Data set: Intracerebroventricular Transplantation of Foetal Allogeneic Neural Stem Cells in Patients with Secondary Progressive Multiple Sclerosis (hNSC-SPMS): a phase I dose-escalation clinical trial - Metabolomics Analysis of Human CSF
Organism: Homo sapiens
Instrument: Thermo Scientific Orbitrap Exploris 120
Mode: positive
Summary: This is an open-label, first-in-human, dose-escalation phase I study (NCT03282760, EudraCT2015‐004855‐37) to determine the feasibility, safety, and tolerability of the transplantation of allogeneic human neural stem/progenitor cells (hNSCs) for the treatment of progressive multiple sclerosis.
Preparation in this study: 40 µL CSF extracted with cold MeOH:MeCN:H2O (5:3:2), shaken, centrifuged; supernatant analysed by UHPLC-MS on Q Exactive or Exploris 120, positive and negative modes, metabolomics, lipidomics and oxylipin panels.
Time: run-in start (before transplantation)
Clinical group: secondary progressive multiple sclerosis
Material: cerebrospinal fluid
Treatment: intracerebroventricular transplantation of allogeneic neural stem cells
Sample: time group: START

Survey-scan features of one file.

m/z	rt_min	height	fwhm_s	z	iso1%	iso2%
143.070	0.02	5.4e4	15	-	-	-
138.980	0.03	6.4e4	4	-	-	-
138.480	0.03	1.6e5	5	-	-	-
78.500	0.04	8.1e4	5	-	-	-
288.893	0.04	6.4e4	5	-	-	-
77.500	0.04	5.7e4	7	-	-	-
151.075	0.04	5.2e4	34	-	-	-
259.029	0.04	8.1e4	7	-	-	-
142.956	0.04	4.6e4	4	-	-	-
160.964	0.05	2.5e5	10	-	-	-
264.873	0.05	9.7e4	5	-	-	-
89.011	0.05	7.3e4	8	-	-	-
125.530	0.05	7.0e4	3	-	-	-
226.954	0.05	6.9e4	4	-	-	-
160.006	0.05	6.4e4	7	-	-	-
221.994	0.05	4.9e4	2	-	-	-
300.921	0.05	4.8e4	2	-	-	-
109.023	0.05	5.9e5	9	-	-	-
328.915	0.05	2.2e5	6	-	-	-
183.982	0.05	6.7e4	6	-	-	-
123.964	0.05	6.1e4	13	-	-	-
127.979	0.05	5.2e4	4	-	-	-
83.060	0.05	4.8e4	6	-	-	-
102.128	0.06	1.5e5	5	-	-	-
101.012	0.06	1.4e5	2	-	-	-
285.894	0.06	1.3e5	6	-	-	-
86.506	0.06	7.7e4	11	-	-	-
173.996	0.06	6.8e4	4	-	-	-
119.517	0.06	6.8e4	8	-	-	-
155.986	0.06	5.3e4	5	-	-	-
116.053	0.06	4.6e4	4	-	-	-
356.069	0.06	4.3e4	3	-	-	-
119.029	0.06	2.4e5	6	-	-	-
191.001	0.06	8.4e4	2	-	-	-
286.892	0.06	8.1e4	8	-	-	-
179.493	0.06	7.1e4	6	-	-	-
246.862	0.06	6.9e4	3	-	-	-
306.895	0.06	6.5e4	5	-	-	-
296.538	0.06	5.4e4	3	-	-	-
111.044	0.06	5.1e4	5	-	-	-
